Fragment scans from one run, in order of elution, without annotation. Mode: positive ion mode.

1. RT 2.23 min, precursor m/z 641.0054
m/z (Th) | I
:--- | :---
602.025 | 100
603.030 | 22
538.011 | 8
599.947 | 6
292.108 | 6
186.958 | 6
296.091 | 6
637.991 | 6
389.162 | 5
393.997 | 5

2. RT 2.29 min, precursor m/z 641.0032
m/z (Th) | I
:--- | :---
602.020 | 100
603.025 | 18
582.016 | 17
478.228 | 10
477.986 | 10
213.127 | 9
286.101 | 9
578.251 | 9
384.154 | 7
201.087 | 7

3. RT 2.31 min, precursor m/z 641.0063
m/z (Th) | I
:--- | :---
602.024 | 100
603.027 | 24
455.993 | 14
601.958 | 10
582.011 | 9
393.979 | 8
109.029 | 6
254.056 | 6
562.013 | 6
581.054 | 6

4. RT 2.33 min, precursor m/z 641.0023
m/z (Th) | I
:--- | :---
602.020 | 100
518.001 | 13
603.023 | 11
640.998 | 10
95.063 | 9
213.128 | 9
582.006 | 8
637.989 | 8
540.022 | 7
604.016 | 6

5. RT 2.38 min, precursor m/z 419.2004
m/z (Th) | I
:--- | :---
133.052 | 100
276.146 | 69
258.088 | 25
110.072 | 22
144.102 | 17
258.131 | 14
213.122 | 10
419.195 | 10
128.072 | 9
241.077 | 9

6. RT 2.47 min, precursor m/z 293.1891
m/z (Th) | I
:--- | :---
202.107 | 100
136.078 | 56
246.123 | 23
110.071 | 17
203.112 | 16
120.083 | 13
245.147 | 13
119.047 | 11
175.124 | 11
191.094 | 10

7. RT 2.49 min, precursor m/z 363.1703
m/z (Th) | I
:--- | :---
305.154 | 100
204.087 | 86
176.090 | 44
186.074 | 33
150.057 | 24
140.070 | 24
120.080 | 23
136.076 | 19
183.116 | 17
130.049 | 15

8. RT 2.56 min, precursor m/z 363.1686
m/z (Th) | I
:--- | :---
204.088 | 100
176.092 | 49
305.155 | 47
116.072 | 30
186.076 | 29
130.053 | 24
188.094 | 24
150.054 | 22
128.106 | 21
120.082 | 21

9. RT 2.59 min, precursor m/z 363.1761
m/z (Th) | I
:--- | :---
204.087 | 100
186.077 | 46
116.073 | 27
176.093 | 21
188.091 | 17
130.053 | 14
132.084 | 12
305.154 | 8
129.103 | 7
158.043 | 6

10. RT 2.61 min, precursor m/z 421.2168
m/z (Th) | I
:--- | :---
276.142 | 100
133.051 | 88
262.128 | 77
144.103 | 27
98.098 | 23
258.134 | 18
277.150 | 14
263.134 | 14
209.133 | 12
136.077 | 11

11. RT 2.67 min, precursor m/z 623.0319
m/z (Th) | I
:--- | :---
540.007 | 100
623.033 | 93
477.990 | 41
558.018 | 36
475.994 | 26
393.970 | 24
455.986 | 23
413.975 | 15
331.953 | 14
415.973 | 14

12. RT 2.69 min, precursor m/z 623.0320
m/z (Th) | I
:--- | :---
540.007 | 100
623.033 | 95
477.989 | 41
558.018 | 33
393.969 | 22
475.995 | 22
455.987 | 19
415.972 | 14
413.977 | 14
331.953 | 13

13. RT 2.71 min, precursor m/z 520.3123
m/z (Th) | I
:--- | :---
310.176 | 100
213.126 | 95
407.227 | 72
195.113 | 53
211.142 | 33
183.153 | 27
201.124 | 16
311.185 | 15
126.054 | 15
98.058 | 14

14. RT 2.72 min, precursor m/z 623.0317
m/z (Th) | I
:--- | :---
623.033 | 100
540.007 | 100
477.990 | 39
558.017 | 34
393.969 | 23
475.995 | 22
455.987 | 21
413.976 | 16
415.972 | 14
541.009 | 12

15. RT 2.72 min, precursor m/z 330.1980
m/z (Th) | I
:--- | :---
237.135 | 100
166.061 | 41
261.134 | 37
110.072 | 33
116.072 | 29
279.142 | 25
213.125 | 23
233.139 | 22
238.137 | 15
220.110 | 13

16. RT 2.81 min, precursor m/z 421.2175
m/z (Th) | I
:--- | :---
262.129 | 100
133.051 | 74
144.103 | 30
244.117 | 20
263.134 | 13
130.088 | 8
98.099 | 8
216.125 | 6
134.054 | 4
243.168 | 4

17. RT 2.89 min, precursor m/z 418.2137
m/z (Th) | I
:--- | :---
258.087 | 100
262.129 | 18
259.091 | 17
244.119 | 14
202.108 | 14
376.194 | 11
413.165 | 10
248.116 | 10
116.074 | 8
213.123 | 8

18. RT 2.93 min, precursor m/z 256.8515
m/z (Th) | I
:--- | :---
202.109 | 100
123.119 | 78
102.093 | 74
145.053 | 26
227.137 | 14
203.111 | 12
121.106 | 8
245.145 | 8
144.065 | 8
184.171 | 7

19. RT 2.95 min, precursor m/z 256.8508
m/z (Th) | I
:--- | :---
202.108 | 100
102.093 | 69
123.120 | 55
145.052 | 47
228.133 | 13
203.108 | 9
162.074 | 9
240.044 | 8
129.112 | 7
124.120 | 7

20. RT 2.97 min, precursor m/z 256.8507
m/z (Th) | I
:--- | :---
202.108 | 100
102.094 | 95
123.119 | 67
145.050 | 61
162.079 | 13
143.095 | 13
227.133 | 12
95.089 | 10
203.104 | 9
99.046 | 8

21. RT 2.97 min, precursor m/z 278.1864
m/z (Th) | I
:--- | :---
202.108 | 100
120.084 | 89
258.174 | 45
123.118 | 41
159.066 | 26
145.050 | 25
203.112 | 18
233.133 | 15
216.123 | 11
259.176 | 9

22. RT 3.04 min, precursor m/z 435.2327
m/z (Th) | I
:--- | :---
133.051 | 100
276.143 | 82
258.132 | 19
144.101 | 15
202.108 | 12
277.148 | 11
134.055 | 6
102.094 | 6
98.098 | 4
120.081 | 4

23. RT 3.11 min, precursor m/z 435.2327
m/z (Th) | I
:--- | :---
276.144 | 100
133.051 | 89
258.133 | 31
144.104 | 15
202.108 | 12
98.097 | 10
277.151 | 6
161.048 | 4
230.143 | 4
257.188 | 3

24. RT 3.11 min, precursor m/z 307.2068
m/z (Th) | I
:--- | :---
216.124 | 100
202.108 | 94
123.119 | 53
116.109 | 45
159.065 | 34
145.051 | 22
102.093 | 21
110.074 | 12
200.149 | 11
242.143 | 9

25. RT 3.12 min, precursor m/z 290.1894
m/z (Th) | I
:--- | :---
202.108 | 100
102.093 | 23
145.051 | 23
123.116 | 23
203.108 | 17
284.183 | 10
126.054 | 9
120.081 | 9
144.065 | 7
193.142 | 7

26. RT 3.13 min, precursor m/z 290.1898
m/z (Th) | I
:--- | :---
202.107 | 100
123.117 | 33
102.094 | 31
145.050 | 23
228.120 | 15
203.109 | 14
284.190 | 7
245.155 | 7
128.107 | 7
193.138 | 6

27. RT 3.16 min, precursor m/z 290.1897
m/z (Th) | I
:--- | :---
202.107 | 100
145.050 | 36
123.118 | 16
102.092 | 16
203.107 | 12
228.122 | 9
128.107 | 6
284.187 | 6
162.079 | 4
227.144 | 4

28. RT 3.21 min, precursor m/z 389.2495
m/z (Th) | I
:--- | :---
389.249 | 100
202.108 | 12
120.081 | 9
217.108 | 8
149.023 | 8
256.095 | 7
234.118 | 7
327.095 | 7
146.117 | 7
329.152 | 7

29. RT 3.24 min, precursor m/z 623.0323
m/z (Th) | I
:--- | :---
540.006 | 100
623.032 | 96
477.989 | 41
558.017 | 33
475.994 | 24
393.971 | 23
455.987 | 20
413.977 | 17
415.972 | 14
331.953 | 13

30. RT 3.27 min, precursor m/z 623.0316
m/z (Th) | I
:--- | :---
623.032 | 100
540.005 | 91
477.988 | 35
558.016 | 29
475.993 | 23
393.969 | 20
455.988 | 17
413.976 | 14
415.972 | 13
541.009 | 12

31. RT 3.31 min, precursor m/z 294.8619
m/z (Th) | I
:--- | :---
202.109 | 100
216.125 | 44
145.051 | 28
123.118 | 26
102.093 | 26
245.148 | 24
227.140 | 9
159.065 | 8
162.077 | 7
193.140 | 7

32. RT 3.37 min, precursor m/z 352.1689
m/z (Th) | I
:--- | :---
234.113 | 100
178.051 | 30
201.125 | 25
213.124 | 16
235.115 | 16
192.063 | 9
202.128 | 5
116.072 | 5
192.029 | 4
156.102 | 3

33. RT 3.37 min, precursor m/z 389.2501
m/z (Th) | I
:--- | :---
389.251 | 100
196.148 | 15
202.108 | 10
130.067 | 10
197.130 | 9
245.092 | 9
159.088 | 9
170.059 | 8
215.137 | 8
161.107 | 7

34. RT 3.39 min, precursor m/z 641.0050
m/z (Th) | I
:--- | :---
602.020 | 100
639.275 | 25
622.024 | 15
640.999 | 13
639.355 | 11
227.142 | 8
109.035 | 8
352.218 | 8
168.005 | 7
229.146 | 7

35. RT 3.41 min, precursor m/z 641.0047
m/z (Th) | I
:--- | :---
602.024 | 100
641.000 | 19
603.010 | 11
455.984 | 10
214.110 | 9
582.027 | 8
329.112 | 6
449.122 | 6
175.096 | 6
401.191 | 6

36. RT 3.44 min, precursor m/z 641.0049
m/z (Th) | I
:--- | :---
602.022 | 100
603.030 | 16
213.121 | 13
622.019 | 12
582.008 | 12
328.226 | 11
528.306 | 7
540.009 | 7
171.118 | 6
130.087 | 6

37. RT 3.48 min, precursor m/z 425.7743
m/z (Th) | I
:--- | :---
202.107 | 100
285.178 | 31
123.121 | 22
145.051 | 18
425.771 | 18
245.150 | 17
324.211 | 14
385.241 | 12
180.105 | 12
284.186 | 11

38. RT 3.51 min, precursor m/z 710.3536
m/z (Th) | I
:--- | :---
248.091 | 100
385.151 | 89
220.097 | 44
498.233 | 37
213.124 | 33
499.242 | 15
386.153 | 12
310.167 | 11
470.233 | 10
471.255 | 8

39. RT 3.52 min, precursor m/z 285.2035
m/z (Th) | I
:--- | :---
216.105 | 100
285.203 | 36
202.107 | 26
184.133 | 21
145.050 | 18
217.113 | 4
203.112 | 3
146.052 | 3
123.118 | 3
110.071 | 3

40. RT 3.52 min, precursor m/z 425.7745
m/z (Th) | I
:--- | :---
202.110 | 100
123.118 | 56
284.182 | 26
324.215 | 22
295.112 | 15
285.176 | 14
425.769 | 14
203.108 | 14
384.739 | 14
331.228 | 14

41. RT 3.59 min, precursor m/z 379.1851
m/z (Th) | I
:--- | :---
234.112 | 100
220.097 | 88
178.052 | 36
166.051 | 15
235.114 | 13
221.102 | 8
179.054 | 4
202.107 | 3
192.061 | 3
262.110 | 3

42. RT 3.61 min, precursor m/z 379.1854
m/z (Th) | I
:--- | :---
220.096 | 100
234.112 | 25
178.052 | 18
221.101 | 16
166.048 | 7
222.074 | 5
232.059 | 4
204.068 | 4
202.110 | 3
179.054 | 2

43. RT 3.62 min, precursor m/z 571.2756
m/z (Th) | I
:--- | :---
234.111 | 100
262.107 | 17
213.124 | 16
178.048 | 15
275.082 | 10
244.109 | 10
299.185 | 8
372.147 | 8
269.102 | 7
235.115 | 6

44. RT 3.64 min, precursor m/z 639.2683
m/z (Th) | I
:--- | :---
275.079 | 100
439.163 | 56
257.069 | 26
440.165 | 12
276.082 | 10
239.058 | 9
277.083 | 4
258.073 | 4
213.123 | 4
637.345 | 2

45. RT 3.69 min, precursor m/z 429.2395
m/z (Th) | I
:--- | :---
216.122 | 100
159.066 | 51
202.107 | 39
186.105 | 36
360.168 | 21
346.144 | 20
322.177 | 17
158.122 | 16
228.122 | 14
203.110 | 14

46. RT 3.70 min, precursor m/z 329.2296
m/z (Th) | I
:--- | :---
329.229 | 100
202.108 | 40
145.051 | 28
184.170 | 23
155.126 | 13
216.130 | 10
154.123 | 9
123.120 | 7
242.140 | 7
107.087 | 7

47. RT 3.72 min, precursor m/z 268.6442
m/z (Th) | I
:--- | :---
186.106 | 100
185.100 | 88
127.034 | 46
187.094 | 17
187.110 | 13
205.125 | 13
230.097 | 13
177.091 | 12
121.027 | 11
107.083 | 8

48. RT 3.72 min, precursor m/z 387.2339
m/z (Th) | I
:--- | :---
387.234 | 100
173.077 | 17
369.225 | 13
385.213 | 10
370.229 | 8
213.122 | 7
187.056 | 7
202.101 | 7
139.032 | 7
160.062 | 6

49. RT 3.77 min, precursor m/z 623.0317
m/z (Th) | I
:--- | :---
540.007 | 100
623.032 | 93
477.990 | 39
558.017 | 35
475.993 | 23
393.970 | 22
455.987 | 21
413.977 | 15
415.971 | 14
331.953 | 13

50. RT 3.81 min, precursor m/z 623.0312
m/z (Th) | I
:--- | :---
623.033 | 100
540.006 | 95
558.016 | 37
477.990 | 36
475.994 | 23
393.969 | 23
455.986 | 20
413.977 | 14
415.972 | 13
541.009 | 11

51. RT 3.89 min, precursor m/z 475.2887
m/z (Th) | I
:--- | :---
475.288 | 100
275.111 | 42
457.277 | 37
458.277 | 16
261.132 | 14
276.114 | 12
183.163 | 3
282.177 | 3
151.042 | 3
168.163 | 3

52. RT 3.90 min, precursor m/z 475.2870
m/z (Th) | I
:--- | :---
475.288 | 100
275.110 | 87
457.277 | 68
458.278 | 19
276.114 | 13
439.260 | 11
399.277 | 4
261.134 | 4
417.285 | 4
457.222 | 3

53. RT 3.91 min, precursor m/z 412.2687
m/z (Th) | I
:--- | :---
240.161 | 100
154.123 | 13
170.081 | 11
241.166 | 6
119.090 | 6
109.103 | 3
132.082 | 3
98.062 | 3
242.168 | 3
103.076 | 3

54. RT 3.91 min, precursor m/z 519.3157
m/z (Th) | I
:--- | :---
519.316 | 100
319.136 | 58
501.304 | 34
502.308 | 20
305.154 | 10
156.104 | 9
120.080 | 8
223.103 | 7
196.034 | 6
261.129 | 6

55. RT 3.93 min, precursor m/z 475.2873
m/z (Th) | I
:--- | :---
275.111 | 100
475.288 | 87
457.276 | 55
439.266 | 29
458.280 | 17
276.114 | 6
417.284 | 5
440.270 | 4
217.103 | 4
399.275 | 3

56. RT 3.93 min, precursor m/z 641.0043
m/z (Th) | I
:--- | :---
602.021 | 100
603.026 | 19
539.996 | 15
601.935 | 13
235.109 | 11
641.003 | 11
582.018 | 10
168.001 | 9
265.074 | 8
245.101 | 8

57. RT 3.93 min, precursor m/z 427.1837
m/z (Th) | I
:--- | :---
234.111 | 100
178.052 | 52
266.080 | 48
202.108 | 18
235.117 | 13
267.089 | 11
192.065 | 10
219.048 | 6
236.058 | 5
245.147 | 5

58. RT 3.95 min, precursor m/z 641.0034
m/z (Th) | I
:--- | :---
602.026 | 100
603.030 | 13
582.017 | 12
538.027 | 11
562.017 | 10
213.117 | 10
266.086 | 8
247.143 | 8
285.129 | 8
639.283 | 7

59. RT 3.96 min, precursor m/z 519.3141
m/z (Th) | I
:--- | :---
519.315 | 100
319.135 | 82
501.301 | 48
502.303 | 13
320.137 | 10
483.295 | 10
461.306 | 6
261.136 | 5
443.300 | 3
517.286 | 3

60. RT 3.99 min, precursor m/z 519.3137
m/z (Th) | I
:--- | :---
319.135 | 100
519.312 | 89
501.302 | 46
483.294 | 18
320.137 | 16
502.309 | 8
261.129 | 8
484.293 | 6
461.314 | 4
503.305 | 3

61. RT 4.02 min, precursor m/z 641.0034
m/z (Th) | I
:--- | :---
602.023 | 100
622.034 | 27
641.001 | 24
603.023 | 24
235.110 | 12
213.123 | 12
509.172 | 11
546.218 | 11
637.421 | 10
403.160 | 9

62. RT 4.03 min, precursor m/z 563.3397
m/z (Th) | I
:--- | :---
563.341 | 100
363.163 | 31
545.331 | 26
527.317 | 12
546.331 | 10
364.168 | 6
528.322 | 5
487.318 | 4
505.333 | 3
528.281 | 2

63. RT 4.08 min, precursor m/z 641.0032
m/z (Th) | I
:--- | :---
602.024 | 100
638.416 | 24
637.410 | 23
641.011 | 11
639.412 | 11
130.086 | 8
465.085 | 7
110.977 | 7
427.196 | 7
603.007 | 7

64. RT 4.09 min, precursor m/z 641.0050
m/z (Th) | I
:--- | :---
602.025 | 100
638.424 | 36
603.028 | 33
637.410 | 25
641.013 | 23
582.017 | 16
293.204 | 13
639.438 | 10
144.110 | 9
540.005 | 9

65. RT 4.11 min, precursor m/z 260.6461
m/z (Th) | I
:--- | :---
185.099 | 100
126.026 | 43
235.134 | 42
177.126 | 42
107.049 | 27
186.103 | 26
170.073 | 22
121.064 | 20
229.088 | 18
127.034 | 15

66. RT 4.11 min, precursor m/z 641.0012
m/z (Th) | I
:--- | :---
602.023 | 100
603.014 | 20
455.981 | 17
622.027 | 12
640.997 | 11
152.041 | 9
368.196 | 9
337.198 | 9
511.228 | 9
639.333 | 8

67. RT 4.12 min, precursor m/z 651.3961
m/z (Th) | I
:--- | :---
651.389 | 100
633.378 | 18
451.210 | 11
268.097 | 6
634.395 | 5
615.361 | 5
293.221 | 3
452.211 | 3
622.021 | 3
593.387 | 3

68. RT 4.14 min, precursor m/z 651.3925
m/z (Th) | I
:--- | :---
651.390 | 100
633.383 | 21
451.213 | 14
634.380 | 11
268.084 | 5
593.386 | 5
266.107 | 4
130.056 | 4
250.980 | 4
291.117 | 4

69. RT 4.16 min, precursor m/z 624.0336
m/z (Th) | I
:--- | :---
622.030 | 100
540.007 | 13
477.991 | 5
558.016 | 4
475.995 | 3
624.035 | 2
393.972 | 2
455.989 | 2

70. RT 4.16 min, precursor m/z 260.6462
m/z (Th) | I
:--- | :---
185.098 | 100
107.052 | 25
170.078 | 19
127.035 | 18
235.130 | 18
126.024 | 18
186.098 | 16
229.091 | 16
177.131 | 15
135.084 | 11

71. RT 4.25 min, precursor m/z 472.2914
m/z (Th) | I
:--- | :---
216.124 | 100
258.170 | 78
159.066 | 26
201.114 | 19
123.117 | 18
259.172 | 18
202.108 | 17
457.277 | 14
102.096 | 14
217.126 | 12

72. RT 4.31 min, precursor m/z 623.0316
m/z (Th) | I
:--- | :---
540.006 | 100
623.032 | 94
477.988 | 40
558.016 | 31
393.971 | 26
475.993 | 25
455.988 | 20
413.976 | 15
415.971 | 13
541.010 | 12

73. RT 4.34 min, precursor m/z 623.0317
m/z (Th) | I
:--- | :---
540.005 | 100
623.031 | 96
477.990 | 39
558.015 | 30
475.993 | 21
393.969 | 21
455.986 | 19
413.975 | 15
415.973 | 12
541.009 | 11

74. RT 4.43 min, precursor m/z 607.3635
m/z (Th) | I
:--- | :---
607.363 | 100
589.348 | 19
407.185 | 16
590.358 | 11
250.073 | 10
408.197 | 8
591.342 | 7
296.160 | 6
195.065 | 6
167.109 | 5

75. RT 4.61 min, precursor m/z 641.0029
m/z (Th) | I
:--- | :---
602.025 | 100
603.039 | 20
639.317 | 16
582.017 | 15
351.221 | 15
540.025 | 15
257.122 | 13
369.192 | 13
157.000 | 12
260.178 | 12

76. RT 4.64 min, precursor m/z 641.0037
m/z (Th) | I
:--- | :---
602.018 | 100
603.043 | 13
641.008 | 12
595.622 | 9
637.991 | 8
183.002 | 8
272.166 | 8
102.095 | 7
135.008 | 7
582.016 | 7

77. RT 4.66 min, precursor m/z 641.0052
m/z (Th) | I
:--- | :---
602.023 | 100
291.190 | 18
641.009 | 17
604.019 | 15
310.126 | 11
216.129 | 10
583.030 | 10
178.050 | 10
351.228 | 10
529.240 | 10

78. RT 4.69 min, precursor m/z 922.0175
m/z (Th) | I
:--- | :---
922.009 | 100
622.015 | 11
301.079 | 11
569.287 | 7
177.043 | 7
164.922 | 7
738.683 | 7
687.378 | 7
919.918 | 7
186.114 | 6

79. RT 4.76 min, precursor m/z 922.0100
m/z (Th) | I
:--- | :---
922.015 | 100
644.004 | 14
790.018 | 12
486.222 | 11
104.064 | 10
226.117 | 9
913.804 | 9
140.073 | 8
474.252 | 8
649.756 | 7

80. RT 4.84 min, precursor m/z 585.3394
m/z (Th) | I
:--- | :---
216.123 | 100
371.218 | 67
202.108 | 65
324.221 | 20
159.067 | 15
585.332 | 13
203.117 | 12
558.027 | 11
331.181 | 11
298.199 | 10

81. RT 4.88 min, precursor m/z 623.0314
m/z (Th) | I
:--- | :---
540.006 | 100
623.032 | 93
477.989 | 43
558.018 | 35
475.995 | 25
393.970 | 25
455.987 | 20
415.972 | 17
413.975 | 15
541.009 | 13

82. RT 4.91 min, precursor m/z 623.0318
m/z (Th) | I
:--- | :---
540.005 | 100
623.033 | 95
477.990 | 41
558.016 | 33
393.971 | 22
475.993 | 21
455.986 | 19
413.975 | 16
415.971 | 14
541.010 | 12

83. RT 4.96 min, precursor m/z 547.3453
m/z (Th) | I
:--- | :---
547.346 | 100
529.333 | 64
363.162 | 52
530.339 | 16
305.152 | 7
224.036 | 5
490.341 | 5
531.338 | 4
364.168 | 4
471.322 | 4

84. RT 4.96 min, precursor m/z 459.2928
m/z (Th) | I
:--- | :---
275.109 | 100
441.282 | 79
459.292 | 60
442.288 | 15
276.118 | 7
191.108 | 6
277.110 | 6
289.202 | 5
401.285 | 5
120.082 | 5

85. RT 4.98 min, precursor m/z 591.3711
m/z (Th) | I
:--- | :---
591.370 | 100
573.362 | 49
407.188 | 23
574.365 | 14
533.365 | 5
408.193 | 3
515.355 | 3
349.182 | 2
589.355 | 2
534.371 | 2

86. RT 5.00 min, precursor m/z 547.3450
m/z (Th) | I
:--- | :---
547.346 | 100
363.161 | 57
529.335 | 51
530.338 | 14
364.165 | 9
305.155 | 8
471.329 | 6
531.347 | 4
489.345 | 4
306.154 | 2

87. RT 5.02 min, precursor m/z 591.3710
m/z (Th) | I
:--- | :---
591.372 | 100
573.360 | 44
407.187 | 25
574.363 | 15
408.195 | 5
533.359 | 5
575.368 | 4
285.140 | 3
239.140 | 3
349.182 | 2

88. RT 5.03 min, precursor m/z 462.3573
m/z (Th) | I
:--- | :---
462.355 | 100
362.269 | 95
219.177 | 76
266.176 | 64
275.111 | 28
210.116 | 18
363.279 | 14
220.176 | 13
459.299 | 13
460.302 | 12

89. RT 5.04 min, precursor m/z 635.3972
m/z (Th) | I
:--- | :---
635.398 | 100
617.386 | 31
451.216 | 12
618.389 | 7
577.389 | 4
619.390 | 3
617.331 | 2
103.041 | 2
559.383 | 2
452.224 | 2

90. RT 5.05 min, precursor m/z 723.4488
m/z (Th) | I
:--- | :---
723.448 | 100
705.434 | 5
721.443 | 5
184.171 | 5
166.181 | 4
143.066 | 3
297.075 | 3
622.760 | 3
134.958 | 3
164.146 | 3

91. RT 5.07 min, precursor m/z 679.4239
m/z (Th) | I
:--- | :---
679.426 | 100
661.411 | 12
662.415 | 7
495.238 | 5
621.412 | 3
133.087 | 2
496.244 | 2
131.070 | 2
437.239 | 1
349.008 | 1

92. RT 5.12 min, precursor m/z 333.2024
m/z (Th) | I
:--- | :---
333.202 | 100
233.071 | 8
146.097 | 8
107.086 | 8
331.205 | 6
183.126 | 4
219.051 | 4
229.110 | 4
122.081 | 4
270.121 | 4

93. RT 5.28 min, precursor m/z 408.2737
m/z (Th) | I
:--- | :---
408.272 | 100
294.169 | 30
222.111 | 26
376.247 | 22
176.107 | 13
260.165 | 11
180.104 | 8
162.092 | 8
264.159 | 8
338.190 | 7

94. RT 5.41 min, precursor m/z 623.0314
m/z (Th) | I
:--- | :---
540.007 | 100
623.033 | 92
477.989 | 35
558.016 | 33
393.970 | 22
455.989 | 20
475.994 | 19
413.977 | 16
415.974 | 14
331.953 | 12

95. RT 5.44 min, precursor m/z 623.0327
m/z (Th) | I
:--- | :---
623.031 | 100
540.005 | 90
477.989 | 37
558.016 | 30
475.993 | 22
393.970 | 21
455.986 | 19
415.971 | 13
413.975 | 11
541.008 | 11

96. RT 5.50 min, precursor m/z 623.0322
m/z (Th) | I
:--- | :---
623.032 | 100
540.006 | 98
477.988 | 42
558.016 | 34
475.993 | 26
393.970 | 25
455.987 | 22
413.976 | 18
415.974 | 16
331.954 | 13

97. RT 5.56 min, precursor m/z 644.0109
m/z (Th) | I
:--- | :---
335.220 | 100
331.189 | 86
332.189 | 26
336.221 | 19
333.199 | 12
644.005 | 8
213.126 | 3
334.211 | 3
282.282 | 3
185.073 | 2

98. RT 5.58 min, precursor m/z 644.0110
m/z (Th) | I
:--- | :---
331.187 | 100
333.201 | 72
335.218 | 58
332.191 | 28
334.203 | 16
336.223 | 12
644.021 | 5
337.243 | 3
186.104 | 3
461.201 | 2

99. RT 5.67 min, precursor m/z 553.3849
m/z (Th) | I
:--- | :---
254.174 | 100
392.313 | 32
339.267 | 28
300.180 | 26
367.270 | 25
413.260 | 24
406.326 | 23
236.161 | 16
256.181 | 14
349.247 | 13

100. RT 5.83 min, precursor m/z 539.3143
m/z (Th) | I
:--- | :---
483.247 | 100
104.109 | 26
146.984 | 15
337.272 | 10
484.253 | 8
367.255 | 5
502.321 | 4
359.258 | 3
164.993 | 2
536.609 | 2

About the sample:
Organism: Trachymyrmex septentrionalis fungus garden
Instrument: maXis
Sample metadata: material: fungus garden; extract: dichloromethane:methanol 2:1; method: C18 reversed phase, ESI positive, maXis Q-TOF
Project: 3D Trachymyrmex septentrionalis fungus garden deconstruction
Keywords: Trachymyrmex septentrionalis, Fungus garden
